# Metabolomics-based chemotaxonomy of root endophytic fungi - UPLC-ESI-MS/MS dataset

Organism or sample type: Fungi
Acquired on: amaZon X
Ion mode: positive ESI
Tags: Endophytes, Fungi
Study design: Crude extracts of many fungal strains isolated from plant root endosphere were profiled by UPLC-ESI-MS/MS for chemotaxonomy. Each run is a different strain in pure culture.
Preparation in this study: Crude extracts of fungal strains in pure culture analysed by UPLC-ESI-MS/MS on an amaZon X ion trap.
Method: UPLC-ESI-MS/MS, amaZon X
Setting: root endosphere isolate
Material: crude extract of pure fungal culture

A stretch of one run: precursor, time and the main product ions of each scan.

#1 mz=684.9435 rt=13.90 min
strong (>30%): 666.6420 667.6567
medium (5-30%): 648.6542 227.0580 335.0865 473.1804 291.0699 649.2455 315.0089 649.7074 517.1532 359.0045
weak (<5%): 429.1245 403.0224 282.2627 561.3348 244.9908 271.0315

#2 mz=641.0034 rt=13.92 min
strong (>30%): 311.1437 621.4177 359.0578 283.0799 427.0573 623.3608 624.2964 429.1401 464.1382 622.4733 605.1113 638.4683 605.3383 188.9782 606.3772 624.5825 603.3718 620.3470 527.3032 227.0752 285.1414 291.0719

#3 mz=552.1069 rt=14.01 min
strong (>30%): 339.0358 479.2040 298.2161 285.0135 189.0200 535.2384 283.0604
medium (5-30%): 437.1154 176.9925 340.0344 329.0713 295.0851 480.2316 532.4203 531.3394 220.9753 328.8053 264.9938 241.1289 435.1505 549.4066 550.5175

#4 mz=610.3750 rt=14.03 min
strong (>30%): 354.9033
medium (5-30%): 355.8638 268.8425 284.8826
weak (<5%): 269.8961 285.8312 497.1448

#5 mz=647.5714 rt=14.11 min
strong (>30%): 513.1986 418.9455
medium (5-30%): 629.4146 420.0404 391.0680 262.9752 645.4921 463.1526 334.9991 514.1990 627.5428 469.9908 232.9907 285.0509 395.1779 531.2787 514.0248 487.1741 645.2751 534.1962 599.4908 560.2058

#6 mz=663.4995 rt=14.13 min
strong (>30%): 533.3174 535.2469 551.2258 607.2971 495.1600 552.2240 496.0437
medium (5-30%): 534.2675 645.4943 490.2879 349.1192 549.1892 602.3754 536.2601 643.5410 643.3239 489.2219 404.9728 603.4210 351.0737 521.2727 531.2513

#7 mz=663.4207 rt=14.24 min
strong (>30%): 551.2399 607.3182 495.0889
medium (5-30%): 643.3421 489.2343 496.1580 533.2557 552.1549 549.2382 535.2639 644.4083 404.9904 460.9811 336.0306 575.3044 627.3716 477.2151 490.1183 646.5911 631.2316 552.3093 463.1031

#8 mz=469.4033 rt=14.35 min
strong (>30%): 283.0180 450.1470 270.0745 451.1631 408.0850 452.1122
medium (5-30%): 427.0850 390.0851 450.9239 439.0843 283.9009 418.1781 448.9593 236.9908 354.7451 329.1775 333.2407 271.1601 406.9665 204.1469 381.1468 442.1154

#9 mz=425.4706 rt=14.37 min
strong (>30%): 407.1547 405.2159 239.0360 406.1526 297.1207 408.2192 416.9884 309.1469 378.2168 355.0844
medium (5-30%): 298.9921 377.9879 268.0842 313.9591 376.8413 145.1156 226.2212 183.8967 215.2404 170.8655 333.1156 240.1155

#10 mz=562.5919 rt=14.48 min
strong (>30%): 475.1297 517.1284
medium (5-30%): 476.1156 419.0509 517.3787 517.8241 518.2375
weak (<5%): 474.7099 419.9919 544.3870

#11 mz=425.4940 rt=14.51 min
strong (>30%): 407.1962 408.0753 406.8538 364.0843 281.1130 297.2093 175.1067 282.8979
medium (5-30%): 191.0529 152.1779 314.1217 409.1956 406.2235 194.9536 374.0840 363.0389 382.1803 229.1013 291.1465 406.4864 227.9279 405.0861

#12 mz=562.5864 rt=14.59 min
strong (>30%): 475.0847 517.2668 476.0656
medium (5-30%): 545.3083 420.0461 493.1968 543.2742 419.0185 542.3230 516.2688 515.2878 433.1049 503.2778 518.0109 516.7024 276.9005 321.0838 295.2096 313.1881 374.0963 347.0532 360.1917

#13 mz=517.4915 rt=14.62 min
strong (>30%): 475.1202 473.2050 349.0276 476.2585 497.2361 470.3655 429.1584 418.9599 415.2322 373.0865
medium (5-30%): 253.8691 371.1064 433.0728 274.0842 471.1190 459.2029 441.0856 414.3048 363.0306 404.2858 413.1794 420.1142

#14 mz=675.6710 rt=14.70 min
strong (>30%): 419.0044 541.2123 388.9855 563.3121 335.1290 585.3744 657.2611 564.3033 561.2704
medium (5-30%): 391.0446 542.2939 281.0737 655.5625 420.0205 645.2936 284.9445 574.3345 392.9298 545.3500 389.9467 407.0532 336.0734

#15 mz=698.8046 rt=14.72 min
strong (>30%): 501.1882 519.2195 385.1290 653.2746
medium (5-30%): 502.1983 520.2318 386.1435 654.3531 517.2440 533.2452
weak (<5%): 652.8923 515.2308 518.2412

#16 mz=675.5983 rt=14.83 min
strong (>30%): 673.4905 335.0726 391.0935 655.4799 545.2659 544.2557 543.2769 656.3527 563.3583 541.1494
medium (5-30%): 617.3607 585.3283 419.0128 561.2430 336.0279 389.1026 586.3360 521.3486 533.2385 542.3896 550.1409 547.2240

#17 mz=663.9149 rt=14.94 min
strong (>30%): 607.3373 551.2759 552.2147
medium (5-30%): 495.1764 608.2623 496.1220

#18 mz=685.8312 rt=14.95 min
strong (>30%): 457.1159 363.1156 239.0214 283.9591 591.0223 622.4066 406.9621
medium (5-30%): 664.7098 666.6451 647.6145 213.0841 665.5505

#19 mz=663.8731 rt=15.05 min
strong (>30%): 607.3315 551.2828 495.1448
medium (5-30%): 552.2415 608.3383 496.1012

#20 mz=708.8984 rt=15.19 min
strong (>30%): 663.4210 607.3757 664.3594
medium (5-30%): 608.3373
weak (<5%): 551.3062 552.3129

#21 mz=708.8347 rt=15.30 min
strong (>30%): 663.4311 607.3741 664.3432
medium (5-30%): 608.3348 551.2468
weak (<5%): 552.2760

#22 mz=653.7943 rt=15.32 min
strong (>30%): 317.0107 373.0286
medium (5-30%): 635.2503 543.2798 562.3364 615.5195 526.2053 371.0881 533.9308 318.2077 387.1788 583.1210 561.2736 521.2130 469.1932 279.0184 501.2885 534.1900 617.4516 522.1849 339.2404 464.8986

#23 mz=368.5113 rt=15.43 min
strong (>30%): 312.1850 130.0666 159.0232 266.9907
medium (5-30%): 162.0219 185.1468 143.1779 283.2404 268.2406 166.0532 186.0847 320.9907 245.1780 313.0889 195.1156 256.0527 324.3967 259.0840 164.9903 313.6781 212.1770
weak (<5%): 323.0510

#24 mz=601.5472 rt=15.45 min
strong (>30%): 349.0174 599.4109
medium (5-30%): 415.0365 377.1808 459.2080 350.0505 545.3170 423.0610 319.0495 541.3097 581.3973
weak (<5%): 532.3422 300.9522 306.9657 378.0912 460.2030 489.1423 283.1335 561.3033 379.1439 546.3763 582.1304

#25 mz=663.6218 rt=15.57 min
strong (>30%): 607.3323 551.2164 552.1984 495.1698 608.3120
medium (5-30%): 496.2114
weak (<5%): 549.1604

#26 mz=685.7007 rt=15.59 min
strong (>30%): 668.3525 640.2536 641.3056 667.4579 639.1879 683.3336 269.1524 611.2867 682.7139 559.2094 354.8657 428.8357 513.2071 471.2407 616.5883 405.0216 628.4915 620.5536 344.9587 595.2772 617.6093 666.7976

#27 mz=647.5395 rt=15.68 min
strong (>30%): 559.3312 629.4454 519.2526 518.2910 630.3988 391.1095
medium (5-30%): 335.0710 517.3077 560.2854 520.2899 507.2899 627.4313 535.3353 477.2104 547.3252 628.5048
weak (<5%): 478.2870 335.9832 631.4290 333.0444 459.1017 309.0963

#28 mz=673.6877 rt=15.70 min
strong (>30%): 655.4620 656.4470 544.3253 585.3330 545.3175 653.4739
medium (5-30%): 546.3101 543.3574 391.0832 586.3398 335.0483 561.3066 555.3000 654.3773 504.2899 503.2384 533.2498 562.3789 420.0375 617.4854 459.0935 433.0836

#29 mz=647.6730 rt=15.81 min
strong (>30%): 519.2419 520.2407
medium (5-30%): 629.3964 335.0958 559.3279 630.4407 518.3281 391.0890 627.4260
weak (<5%): 560.3262 507.2350 490.2520 449.2373 517.2634

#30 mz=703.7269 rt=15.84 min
strong (>30%): 685.4720 418.9486 686.1523 701.4681 419.1736 503.0588 585.4740 641.3959 665.2942 601.3990 447.0373 645.3843 667.6329 643.3657 571.4593 591.4593 301.1321 308.9805 529.2871 416.8343 672.5862 411.1234

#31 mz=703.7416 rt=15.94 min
strong (>30%): 682.4182 683.3621 569.3082 419.0144
medium (5-30%): 681.5038 684.3911 570.2888 263.0051 420.0354 697.4894
weak (<5%): 285.0449

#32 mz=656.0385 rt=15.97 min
strong (>30%): 317.0479 319.0562 375.0892 638.5671 653.4972
medium (5-30%): 283.1279 592.3713 373.0998 590.3897 610.5231 591.2985 484.1894 261.0197 463.0530 573.4413 556.5533 504.9005 509.0577 313.2941 319.9636 501.0533 467.2014

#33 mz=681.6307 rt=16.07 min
strong (>30%): 616.4861 663.4293 543.2792 561.1606 545.2665 679.4612 617.5510
medium (5-30%): 278.9444 542.4752 642.9005 561.3240 411.0650 508.0452 560.8243 322.9319 544.3788 662.3773 341.0845 651.3003 562.0828 662.7621 546.2054

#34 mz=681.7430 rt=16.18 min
strong (>30%): 679.4641 616.4334 561.1488 543.2423 663.4980 617.5180 615.5119 562.3809
medium (5-30%): 508.3803 312.0809 545.0923 346.8656 546.3589 531.2876 323.1781 555.5532 281.1155 649.4866 639.9326 311.1359 491.1291 664.2822

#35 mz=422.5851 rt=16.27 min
strong (>30%): 336.1280 337.0848
medium (5-30%): 134.0418 148.0868 322.1064 350.0966 351.1204
weak (<5%): 296.1404 323.1012

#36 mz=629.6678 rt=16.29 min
strong (>30%): 317.0311 373.0844
medium (5-30%): 318.0586 309.0663 374.0850 414.9447 565.3971
weak (<5%): 294.8373 559.1471 467.2927 371.0858 611.4550 375.1042 568.4594 490.1953 456.3408

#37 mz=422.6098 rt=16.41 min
strong (>30%): 336.1368
medium (5-30%): 337.1279 148.0712 134.0308 351.1346 322.0814 350.1324
weak (<5%): 338.0775 364.1649 323.1191

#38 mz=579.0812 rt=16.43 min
strong (>30%): 560.2877 489.3102 559.2993 461.3769 531.3344 379.0637
medium (5-30%): 420.2409 380.1061 322.9905 446.9973 543.2111 278.9595 519.2729 299.1463 404.9778 523.0848 447.1576 495.3028 260.9908 310.1248 533.0638 284.1468

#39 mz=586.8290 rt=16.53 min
strong (>30%): 530.2567 474.1400 475.1601
medium (5-30%): 531.2197

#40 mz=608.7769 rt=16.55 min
strong (>30%): 588.3663 354.8253 435.1159 570.7094 589.2533 606.4255 592.9908 495.0795 283.1144 518.2411 384.9281 327.1181
medium (5-30%): 592.4900 434.1036 279.0839 534.3026 420.2090 356.9266 467.2510 255.0838 280.9584 299.8915

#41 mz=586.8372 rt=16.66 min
strong (>30%): 530.2422 474.1708 475.1714
medium (5-30%): 531.2409 371.0199

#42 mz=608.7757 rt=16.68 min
strong (>30%): 551.2006 327.0789 354.9044 589.2440 425.9519 591.2181 495.1689 535.1486 322.0847 434.0676 606.2188 563.6355 590.5816 434.9608
medium (5-30%): 588.2536 567.0217 606.4958 426.3129 328.0712 590.3194 422.1157 313.1907

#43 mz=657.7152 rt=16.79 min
strong (>30%): 319.0641
medium (5-30%): 640.3231 375.0834 320.0310 321.0557 641.2501 317.0791
weak (<5%): 655.4089 529.3420 459.0144 431.1783 637.3356

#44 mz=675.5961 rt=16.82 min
strong (>30%): 545.2791 587.3701 657.5171 546.2753 281.1385 658.5423
medium (5-30%): 283.2947 393.1068 445.0022 561.3143 430.9842 377.1645 599.5804 336.0114 575.2756 350.0298 661.9282 588.3814 417.0712 323.0317 449.0682 391.1214

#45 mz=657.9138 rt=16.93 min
strong (>30%): 319.0834 321.1142 375.0882
medium (5-30%): 592.3889 640.3677 377.0829 320.0745 593.4187 621.3811 594.4271 459.0303 641.3743 638.3107 337.0802 322.1037 589.3040 415.0344 376.0410 256.9595 638.6249 314.9939 447.1158

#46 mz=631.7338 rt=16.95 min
strong (>30%): 319.0931 586.3563 281.1537 375.0763
medium (5-30%): 613.4397 587.3686 431.1661 320.0646 293.0095 612.4379 416.0471 615.3026 297.1686 283.2145 255.1905 597.3032 573.2875 269.1915 499.3166 614.0939 414.9938 268.0195

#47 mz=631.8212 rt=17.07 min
strong (>30%): 319.0870 281.1249 586.3295
medium (5-30%): 375.0549 613.5996 320.0916 587.3943 283.2229 255.1573 430.9971 497.1933 613.0006 295.0559 589.2570 296.1378
weak (<5%): 575.3856 380.0219 269.1586 260.1154 414.9985 320.9890 515.4592

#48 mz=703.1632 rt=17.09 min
strong (>30%): 682.6871 683.6489 563.2744 447.1418 505.1640 233.0953 444.9721 621.3058 657.3611 389.1307 679.4530 561.4407 672.5521
medium (5-30%): 690.1247 667.4490 680.4501 504.2138 684.4964 675.3803 689.7256 573.3651 439.2453

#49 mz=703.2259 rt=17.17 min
strong (>30%): 682.6423 683.6063
medium (5-30%): 679.4451 689.4726 503.1140 447.0791 665.7598 563.2890 613.4910 389.1366 373.8669 446.1021 482.9009 309.0856 619.3471 621.2759 465.0021 240.7959 448.1334 475.1959 664.6530 447.3077

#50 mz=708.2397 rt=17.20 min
strong (>30%): 663.3851 607.3187
medium (5-30%): 377.1788 551.2262 393.1777
weak (<5%): 409.0792 269.0406 664.3049

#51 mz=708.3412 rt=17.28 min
strong (>30%): 663.4090 607.3187
medium (5-30%): 377.1490 664.3995 608.2996 393.1555 551.2512
weak (<5%): 688.5054 690.6338

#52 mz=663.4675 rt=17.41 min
strong (>30%): 551.2050 607.2955 552.2415 495.1219
medium (5-30%): 608.3472 496.1257 581.2413 336.0217 551.8944
weak (<5%): 550.2341 438.9484 523.3356 338.1870 617.4249

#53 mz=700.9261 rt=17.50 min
strong (>30%): 682.6496 683.6279
medium (5-30%): 664.6104 680.7703 665.6435
weak (<5%): 647.6091 681.6406 646.6089 282.1785

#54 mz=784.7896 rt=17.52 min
strong (>30%): 599.3905 515.1490
medium (5-30%): 767.5115 429.8665 467.2040 738.4270 480.1425 655.3655 737.4968 600.5730 731.2409 501.4597 396.1035 739.8653 737.1829 705.1477 782.4013 520.3188 765.2503 724.4680 649.1782 742.4003

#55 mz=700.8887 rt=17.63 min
strong (>30%): 682.6315 683.6155
medium (5-30%): 680.7218 664.5600 665.6347
weak (<5%): 681.6997 646.5509 282.1585

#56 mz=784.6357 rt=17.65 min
strong (>30%): 511.1853 599.4462 738.5260 765.5695 763.5854 743.8472 767.5715 613.4200 758.2476 781.2102 428.2093 704.8353 425.1780
medium (5-30%): 714.7721 440.1468 767.1155 712.7412 756.1160 736.4319 667.5215 501.1804 396.0714

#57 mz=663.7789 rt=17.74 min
strong (>30%): 607.3108 551.2075 608.2952
medium (5-30%): 552.1829 495.1531 496.1026
weak (<5%): 549.1847

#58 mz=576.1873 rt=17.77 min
strong (>30%): 415.7749 532.1813 321.1154 319.1781 530.6467 240.0532 515.0533 269.0533 520.8970 525.3391
medium (5-30%): 515.6160 501.0413 294.0842 313.1777 485.1465 559.0217 319.9589 245.1779 263.1778 339.1780 538.4280 366.9608

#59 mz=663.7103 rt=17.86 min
strong (>30%): 551.1980 607.3170 552.2323 495.1212
medium (5-30%): 496.0768 608.2485 647.3600 648.5002
weak (<5%): 617.0183 551.8160 647.0869 600.2793 607.8156 333.9493

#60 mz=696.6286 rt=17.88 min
strong (>30%): 429.9859 412.0626 457.9729 309.9421 337.9954 668.3232 393.9608 430.9549 402.1524
medium (5-30%): 599.4183 618.4907 241.9906 404.7700 410.1442 403.0233 432.5095 597.3657 595.3362 240.0844 496.5215 569.1475 568.6467

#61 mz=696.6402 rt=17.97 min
strong (>30%): 429.9740 677.7405 458.0009 227.9591 402.3363 661.2102 309.9212 443.3718 665.1787 407.7411
medium (5-30%): 666.5968 618.0849 410.0388 404.2718 181.9914 655.2720 360.2091 681.2414 384.9328 563.7410 310.1866 648.3031

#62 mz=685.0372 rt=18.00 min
strong (>30%): 666.5947
medium (5-30%): 667.7584 428.8266 667.4802 668.3239 567.2402 482.2106 282.0248 658.5542 331.1156 652.7637 645.6167 283.1155
weak (<5%): 660.3660 384.1480 317.7100 627.3344 649.7079 635.5101 682.4910 661.0214 385.8819

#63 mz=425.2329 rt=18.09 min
strong (>30%): 310.0109
medium (5-30%): 384.0273 402.2702 404.3005 382.0115 405.1414 403.9621 308.1794 401.7433 406.8359 387.8655 363.8656 400.6531 251.9596 403.2844 310.9471 250.9905 407.1404
weak (<5%): 402.0162 337.9297 404.4613 295.8970
